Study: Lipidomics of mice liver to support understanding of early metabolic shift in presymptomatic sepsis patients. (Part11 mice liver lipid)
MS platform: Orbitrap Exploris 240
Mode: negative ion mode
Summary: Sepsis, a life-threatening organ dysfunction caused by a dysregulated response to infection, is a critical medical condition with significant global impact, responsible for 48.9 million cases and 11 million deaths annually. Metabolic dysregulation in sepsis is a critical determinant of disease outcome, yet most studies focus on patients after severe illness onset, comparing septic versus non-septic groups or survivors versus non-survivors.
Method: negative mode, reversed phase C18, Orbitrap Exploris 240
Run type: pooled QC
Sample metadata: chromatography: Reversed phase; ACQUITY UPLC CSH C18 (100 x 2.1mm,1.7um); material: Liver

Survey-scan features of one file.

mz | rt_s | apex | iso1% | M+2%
844.465 | 493 | 1.2e6 | 54 | 21
1055.044 | 493 | 3.9e5 | 82 | 103
1101.049 | 493 | 3.6e5 | 85 | 103
920.206 | 493 | 2.3e5 | - | -
933.107 | 493 | 1.6e6 | - | -
980.438 | 493 | 3.3e5 | - | -
798.468 | 493 | 3.1e5 | - | -
1131.134 | 493 | 2.7e5 | - | -
1058.042 | 493 | 2.3e5 | - | -
803.104 | 493 | 2.1e5 | - | -
880.538 | 493 | 1.7e5 | - | -
958.534 | 494 | 5.3e5 | 69 | -
897.565 | 494 | 5.1e5 | 30 | -
757.191 | 494 | 4.6e5 | 72 | 61
790.558 | 494 | 3.7e5 | - | -
1165.106 | 494 | 2.5e5 | 64 | -
967.174 | 494 | 3.6e5 | - | -
969.172 | 494 | 2.6e5 | - | -
826.559 | 494 | 1.9e5 | - | -
595.100 | 495 | 1.3e6 | 51 | 42
445.085 | 495 | 4.8e5 | 36 | 22
713.146 | 495 | 4.6e5 | 58 | 48
878.121 | 495 | 4.0e5 | 75 | 63
1132.134 | 495 | 3.7e5 | 88 | 62
829.193 | 495 | 3.0e5 | 67 | 58
1026.521 | 495 | 2.5e5 | 73 | -
1309.070 | 495 | 1.6e5 | 52 | -
877.122 | 496 | 3.4e5 | - | -
1046.115 | 496 | 1.8e5 | 39 | -
875.158 | 496 | 1.4e6 | 49 | -
793.169 | 496 | 1.1e6 | 71 | 94
1085.128 | 496 | 6.6e5 | 99 | 95
820.188 | 496 | 5.5e5 | 69 | 57
902.114 | 496 | 5.3e5 | - | -
968.169 | 496 | 3.1e5 | - | -
1090.112 | 496 | 1.9e5 | - | -
814.500 | 496 | 1.9e5 | - | -
892.085 | 497 | 5.5e5 | 68 | 102
882.056 | 497 | 1.6e5 | 79 | 108
1082.170 | 497 | 1.6e5 | - | -
937.181 | 498 | 1.0e6 | 83 | 75
1054.153 | 498 | 3.2e5 | 72 | 36
900.568 | 498 | 1.9e5 | 38 | -
1083.161 | 498 | 2.0e5 | 69 | -
845.166 | 498 | 1.7e5 | 53 | 41
899.565 | 500 | 3.7e5 | - | -
568.494 | 500 | 3.1e5 | - | -
1036.090 | 500 | 1.7e5 | - | -
1007.150 | 500 | 5.0e5 | 77 | 60
929.132 | 500 | 4.0e5 | 75 | 102
1005.164 | 500 | 3.5e5 | 90 | -
843.167 | 500 | 2.5e5 | 77 | -
963.121 | 500 | 2.5e5 | 83 | 78
893.156 | 501 | 1.6e6 | - | -
992.072 | 502 | 1.8e5 | 93 | 75
607.328 | 502 | 1.6e5 | - | -
894.158 | 503 | 1.4e6 | 87 | 42
933.129 | 503 | 3.8e5 | 66 | -
727.108 | 504 | 5.9e5 | - | -
728.108 | 504 | 4.6e5 | - | -
932.149 | 504 | 2.3e5 | - | -
812.544 | 504 | 1.7e5 | 55 | -
776.523 | 504 | 1.1e6 | 49 | 14
817.157 | 504 | 1.1e6 | 80 | 69
840.575 | 505 | 1.0e6 | 56 | 16
790.537 | 505 | 4.4e5 | 49 | 15
729.108 | 505 | 3.5e5 | 47 | 22
808.510 | 506 | 1.4e6 | 49 | 15
803.196 | 506 | 4.3e5 | 76 | 58
876.498 | 506 | 4.1e5 | 57 | 19
820.153 | 506 | 3.8e5 | 49 | 19
855.132 | 506 | 2.0e5 | 59 | 48
854.135 | 506 | 1.8e5 | - | -
824.484 | 506 | 1.7e5 | - | -
816.576 | 506 | 6.1e5 | 50 | -
838.491 | 506 | 2.7e5 | 39 | -
853.134 | 506 | 2.0e5 | - | -
870.481 | 507 | 8.6e5 | 51 | 16
938.468 | 507 | 5.1e5 | 52 | 19
860.469 | 507 | 1.6e5 | 45 | -
854.591 | 508 | 1.2e6 | 53 | 16
953.123 | 508 | 7.7e5 | 95 | 96
935.114 | 508 | 3.5e5 | 83 | 82
798.482 | 508 | 2.9e5 | - | -
981.117 | 508 | 2.2e5 | 73 | 59
1000.439 | 508 | 1.7e5 | - | -
956.120 | 508 | 3.8e5 | 55 | 24
1118.009 | 508 | 2.6e5 | - | -
207.837 | 508 | 2.3e5 | - | -
1116.012 | 508 | 2.2e5 | 101 | -
1006.455 | 508 | 2.2e5 | 61 | -
863.075 | 508 | 1.8e5 | 81 | 84
239.949 | 508 | 1.8e5 | - | -
863.162 | 509 | 5.1e5 | 76 | 63
1097.086 | 510 | 8.5e5 | 97 | 86
772.528 | 510 | 4.1e5 | 51 | 17
1027.162 | 510 | 1.6e5 | - | -
1107.980 | 511 | 2.4e5 | - | -
1108.981 | 516 | 1.7e5 | - | -
1105.982 | 516 | 1.6e5 | - | -
